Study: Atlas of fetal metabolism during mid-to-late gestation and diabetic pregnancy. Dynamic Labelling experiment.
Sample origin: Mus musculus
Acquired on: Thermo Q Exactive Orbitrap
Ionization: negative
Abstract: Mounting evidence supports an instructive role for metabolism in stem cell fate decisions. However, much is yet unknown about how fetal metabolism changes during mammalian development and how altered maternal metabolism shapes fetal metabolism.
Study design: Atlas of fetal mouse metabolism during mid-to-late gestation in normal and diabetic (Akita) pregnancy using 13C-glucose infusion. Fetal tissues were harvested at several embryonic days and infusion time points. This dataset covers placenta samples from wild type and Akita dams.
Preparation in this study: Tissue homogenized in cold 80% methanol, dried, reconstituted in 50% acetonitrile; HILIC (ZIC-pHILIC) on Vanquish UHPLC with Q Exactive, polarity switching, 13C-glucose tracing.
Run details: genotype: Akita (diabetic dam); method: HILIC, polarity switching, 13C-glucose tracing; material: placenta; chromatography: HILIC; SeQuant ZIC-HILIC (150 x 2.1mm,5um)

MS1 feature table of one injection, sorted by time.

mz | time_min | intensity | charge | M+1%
267.059 | 4.08 | 1.6e4 | - | -
157.012 | 4.14 | 1.9e5 | - | -
144.029 | 4.14 | 5.8e4 | - | -
139.050 | 4.14 | 4.7e4 | - | -
136.027 | 4.14 | 2.6e4 | - | -
278.950 | 4.14 | 2.6e4 | - | -
140.985 | 4.14 | 2.3e4 | - | -
91.039 | 4.14 | 2.1e4 | - | -
325.845 | 4.14 | 2.1e4 | - | -
447.208 | 4.14 | 2.0e4 | - | -
267.098 | 4.14 | 1.6e4 | - | -
260.017 | 4.14 | 1.6e4 | - | -
411.125 | 4.14 | 1.6e4 | - | -
281.035 | 4.14 | 1.5e4 | - | -
187.071 | 4.19 | 2.0e5 | 1 | 10
172.986 | 4.19 | 1.4e5 | - | -
126.018 | 4.19 | 6.0e4 | - | -
168.026 | 4.19 | 5.4e4 | - | -
279.038 | 4.19 | 4.4e4 | - | -
84.044 | 4.19 | 3.1e4 | - | -
137.023 | 4.19 | 2.5e4 | - | -
179.079 | 4.19 | 2.1e4 | - | -
212.978 | 4.19 | 1.5e4 | - | -
141.054 | 4.19 | 1.5e4 | - | -
210.043 | 4.19 | 1.2e4 | - | -
184.060 | 4.19 | 1.2e4 | - | -
190.071 | 4.19 | 1.1e4 | - | -
144.044 | 4.25 | 1.6e5 | - | -
130.080 | 4.25 | 1.5e5 | - | -
74.023 | 4.25 | 1.5e5 | - | -
207.076 | 4.25 | 1.0e5 | - | -
142.991 | 4.25 | 8.3e4 | - | -
249.006 | 4.25 | 8.1e4 | - | -
313.137 | 4.25 | 5.0e4 | - | -
130.078 | 4.25 | 4.8e4 | - | -
184.000 | 4.25 | 4.3e4 | - | -
82.028 | 4.25 | 3.9e4 | - | -
104.034 | 4.25 | 3.6e4 | - | -
219.097 | 4.25 | 3.2e4 | - | -
245.032 | 4.25 | 2.9e4 | - | -
294.924 | 4.25 | 2.3e4 | - | -
214.068 | 4.25 | 2.1e4 | - | -
417.178 | 4.25 | 1.9e4 | - | -
182.012 | 4.25 | 1.9e4 | - | -
229.058 | 4.25 | 1.9e4 | - | -
204.019 | 4.25 | 1.8e4 | - | -
183.966 | 4.25 | 1.7e4 | - | -
253.118 | 4.25 | 1.7e4 | - | -
278.844 | 4.25 | 1.7e4 | - | -
155.070 | 4.25 | 1.6e4 | - | -
336.326 | 4.25 | 1.3e4 | - | -
142.050 | 4.25 | 1.3e4 | - | -
122.031 | 4.25 | 1.3e4 | - | -
169.060 | 4.25 | 1.2e4 | - | -
253.216 | 4.25 | 1.1e4 | - | -
520.728 | 4.25 | 9.6e3 | - | -
130.091 | 4.30 | 1.4e5 | - | -
283.163 | 4.30 | 9.0e4 | - | -
158.081 | 4.30 | 8.4e4 | - | -
299.137 | 4.30 | 7.1e4 | - | -
170.078 | 4.30 | 6.8e4 | - | -
269.879 | 4.30 | 4.6e4 | - | -
230.042 | 4.30 | 4.2e4 | - | -
176.001 | 4.30 | 3.1e4 | - | -
176.070 | 4.30 | 3.0e4 | - | -
130.069 | 4.30 | 2.8e4 | - | -
464.762 | 4.30 | 2.5e4 | - | -
278.123 | 4.30 | 1.9e4 | - | -
209.068 | 4.30 | 1.8e4 | - | -
185.056 | 4.30 | 1.5e4 | - | -
70.028 | 4.30 | 1.4e4 | - | -
215.064 | 4.30 | 1.3e4 | - | -
242.102 | 4.30 | 1.1e4 | - | -
242.175 | 4.30 | 1.1e4 | - | -
173.956 | 4.30 | 1.0e4 | - | -
260.879 | 4.35 | 1.5e5 | - | -
131.083 | 4.35 | 9.0e4 | - | -
342.824 | 4.35 | 8.8e4 | - | -
324.165 | 4.35 | 8.0e4 | - | -
161.044 | 4.35 | 7.4e4 | - | -
122.974 | 4.35 | 5.8e4 | - | -
178.933 | 4.35 | 5.8e4 | - | -
174.016 | 4.35 | 4.1e4 | - | -
117.054 | 4.35 | 3.6e4 | - | -
123.901 | 4.35 | 3.5e4 | - | -
113.059 | 4.35 | 3.4e4 | - | -
186.052 | 4.35 | 3.3e4 | - | -
480.736 | 4.35 | 2.5e4 | - | -
225.054 | 4.35 | 2.2e4 | - | -
186.112 | 4.35 | 2.2e4 | - | -
262.877 | 4.35 | 2.1e4 | - | -
111.044 | 4.35 | 2.0e4 | - | -
418.182 | 4.35 | 1.9e4 | - | -
407.791 | 4.35 | 1.8e4 | - | -
132.866 | 4.35 | 1.8e4 | - | -
99.924 | 4.35 | 1.5e4 | - | -
126.055 | 4.35 | 1.1e4 | - | -
208.984 | 4.35 | 1.1e4 | - | -
101.023 | 4.41 | 2.1e5 | - | -
337.043 | 4.41 | 1.2e5 | 1 | 12
